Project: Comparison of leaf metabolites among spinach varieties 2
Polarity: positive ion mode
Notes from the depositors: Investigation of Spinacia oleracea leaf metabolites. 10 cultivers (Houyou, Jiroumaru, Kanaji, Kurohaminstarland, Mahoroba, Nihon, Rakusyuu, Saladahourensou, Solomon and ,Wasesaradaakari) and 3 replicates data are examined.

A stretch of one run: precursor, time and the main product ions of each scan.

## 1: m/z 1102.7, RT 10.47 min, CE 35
339.3	7
391.3	4
485.3	19
486.3	20
487.2	6
504.4	4
515.3	4
536.3	4
607.3	8
608.5	5
633.3	4
647.4	25
648.3	23
665.3	65
666.3	100
746.2	4
892.5	18
893.5	11
971.5	8
989.5	8
1044.4	28
1084.6	37

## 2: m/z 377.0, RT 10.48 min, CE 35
308.0	31
309.0	100

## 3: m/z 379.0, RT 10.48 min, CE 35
310.0	30
311.0	100

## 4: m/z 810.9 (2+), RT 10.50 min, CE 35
308.2	4
439.3	5
456.2	5
666.1	25
680.1	97
680.9	15
722.7	24
727.9	13
736.4	100
737.2	89
788.3	33
793.5	14
794.2	5
801.6	8
994.4	7
995.5	5
1065.5	18
1066.6	9
1164.5	31
1165.6	22
1221.5	11
1222.7	8

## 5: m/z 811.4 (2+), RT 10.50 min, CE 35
666.3	14
680.2	58
681.0	9
722.7	11
723.4	4
727.8	6
728.5	4
736.4	43
737.1	100
788.2	21
788.9	6
793.3	8
794.1	8
801.9	6
994.6	6
1065.5	7
1066.5	5
1164.5	14
1165.5	15
1166.6	5
1221.7	6
1222.6	8

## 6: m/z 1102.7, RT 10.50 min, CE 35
339.4	6
485.3	27
486.4	24
487.4	4
504.3	5
599.5	5
607.3	9
608.4	14
620.6	4
647.3	26
648.4	35
665.3	86
666.4	100
746.1	6
835.1	4
892.5	8
893.4	12
971.4	6
989.5	7
1043.7	8
1044.5	28
1084.7	55

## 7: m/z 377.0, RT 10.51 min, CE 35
308.0	30
309.0	100

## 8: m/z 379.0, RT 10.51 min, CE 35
310.1	34
311.1	100

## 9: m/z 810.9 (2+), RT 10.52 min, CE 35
308.3	4
666.1	19
679.9	55
680.5	46
722.6	23
727.5	4
728.2	6
736.3	100
737.0	78
788.1	29
789.0	4
793.2	14
794.0	6
801.7	9
994.6	6
1065.5	10
1066.6	6
1164.5	27
1165.5	12
1166.6	5
1221.5	14
1222.6	8

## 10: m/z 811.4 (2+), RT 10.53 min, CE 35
308.3	5
665.8	4
666.6	14
680.2	59
681.0	17
722.8	13
723.6	7
728.0	7
736.8	100
737.5	47
788.4	20
789.1	7
793.5	12
801.9	5
995.5	4
1065.5	6
1066.5	9
1164.6	9
1165.6	23
1166.6	8
1221.8	5
1222.7	6

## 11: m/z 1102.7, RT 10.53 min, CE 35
339.3	8
485.4	24
486.3	15
487.1	6
504.4	8
505.3	5
514.2	6
607.3	8
608.4	6
647.2	26
648.4	28
665.3	100
666.4	92
874.4	4
891.3	6
892.4	12
971.5	10
989.5	8
1043.5	7
1044.5	29
1084.0	15
1084.7	37

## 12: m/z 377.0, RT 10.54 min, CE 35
308.1	36
309.1	100

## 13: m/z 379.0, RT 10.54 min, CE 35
310.0	32
311.0	100

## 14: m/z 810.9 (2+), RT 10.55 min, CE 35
308.2	2
665.9	8
666.6	7
680.1	47
680.9	5
722.7	13
727.4	2
728.2	3
736.6	100
737.4	9
788.1	22
789.1	2
793.5	8
801.7	4
994.4	5
995.5	2
1065.5	8
1066.6	4
1164.5	16
1165.5	8
1221.6	7
1222.5	4

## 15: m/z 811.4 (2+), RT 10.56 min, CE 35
308.2	3
665.9	7
666.6	8
680.1	49
681.0	12
722.6	11
728.2	5
736.6	100
737.5	12
788.2	19
789.0	5
793.0	4
793.7	6
801.7	7
994.4	4
1065.5	7
1066.6	3
1164.5	16
1165.6	11
1166.6	3
1221.5	7
1222.6	5

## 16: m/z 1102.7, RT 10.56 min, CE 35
339.2	7
485.3	16
486.2	18
487.3	6
504.4	8
536.3	6
607.5	9
608.4	11
638.4	5
647.3	25
648.3	33
665.3	87
666.3	100
834.3	6
892.4	18
893.3	13
971.7	6
989.4	5
1044.4	42
1074.5	7
1084.1	19
1084.8	37

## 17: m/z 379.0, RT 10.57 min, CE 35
310.0	30
311.0	100

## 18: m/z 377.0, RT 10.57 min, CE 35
308.0	30
309.0	100

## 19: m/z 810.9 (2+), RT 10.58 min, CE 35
538.3	3
665.8	8
666.5	7
680.1	51
680.9	2
722.6	11
727.7	5
728.5	3
736.5	100
737.4	12
788.2	16
789.1	3
793.6	8
801.7	4
994.4	5
995.6	2
1065.6	7
1066.6	4
1164.5	17
1165.5	9
1221.6	5
1222.5	5

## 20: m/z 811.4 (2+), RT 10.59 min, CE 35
308.4	4
666.1	10
666.9	4
680.2	47
681.0	13
722.7	11
728.2	6
736.8	100
737.5	23
788.2	17
788.9	8
793.2	5
793.8	7
801.7	4
994.4	4
1065.5	7
1066.5	6
1164.5	9
1165.5	16
1166.6	4
1221.5	4
1222.5	6

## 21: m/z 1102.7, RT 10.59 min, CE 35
340.3	5
372.3	5
391.5	5
485.5	19
486.4	15
487.4	4
607.3	10
608.3	11
633.2	5
647.4	26
648.2	33
665.3	85
666.4	100
779.3	5
834.5	4
835.5	5
892.4	20
893.4	7
971.3	11
989.5	6
1044.5	21
1084.5	62

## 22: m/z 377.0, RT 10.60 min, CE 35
308.0	32
309.0	100

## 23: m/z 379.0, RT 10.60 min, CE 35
309.9	28
311.0	100

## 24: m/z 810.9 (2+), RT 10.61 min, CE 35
308.2	3
538.3	2
666.1	12
680.1	47
681.0	5
722.6	14
727.7	4
736.6	100
737.4	9
787.8	10
788.5	13
793.1	5
793.9	4
994.5	5
995.5	2
1065.5	7
1066.5	4
1164.6	19
1165.5	9
1166.6	2
1221.6	6
1222.7	4

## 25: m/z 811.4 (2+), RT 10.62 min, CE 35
666.0	5
666.7	7
679.9	13
680.6	42
722.8	9
723.5	3
727.7	3
736.8	100
737.5	21
787.9	5
788.6	19
793.2	6
794.1	7
801.7	5
802.4	3
1065.5	6
1066.6	5
1164.6	10
1165.6	14
1166.6	5
1221.7	4
1222.6	6

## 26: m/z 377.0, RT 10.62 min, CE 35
308.0	36
308.9	100

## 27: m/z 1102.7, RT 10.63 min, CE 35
339.2	3
372.2	4
485.5	16
486.4	19
487.4	7
504.2	4
505.3	4
536.4	4
607.1	5
608.3	5
647.5	20
648.4	25
665.3	77
666.3	100
892.3	14
893.4	5
971.5	11
989.5	9
1043.4	4
1044.5	31
1074.5	4
1084.7	40

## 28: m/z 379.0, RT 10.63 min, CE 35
310.0	36
311.0	100

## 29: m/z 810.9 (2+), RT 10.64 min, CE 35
308.1	4
666.2	20
680.1	80
680.9	12
722.4	9
723.1	13
727.5	5
728.2	6
736.3	100
737.0	73
788.2	27
792.9	6
793.7	10
801.6	5
994.4	6
1065.5	13
1066.5	5
1164.5	28
1165.5	17
1166.5	4
1221.6	13
1222.5	7

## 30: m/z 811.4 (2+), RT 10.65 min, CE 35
308.2	3
666.1	9
666.8	6
680.3	50
681.1	17
723.2	14
728.2	7
736.8	100
737.5	35
788.5	24
793.4	6
794.1	7
802.4	6
995.5	4
1065.8	5
1066.6	6
1067.6	3
1164.6	9
1165.6	17
1166.6	6
1221.7	3
1222.6	8
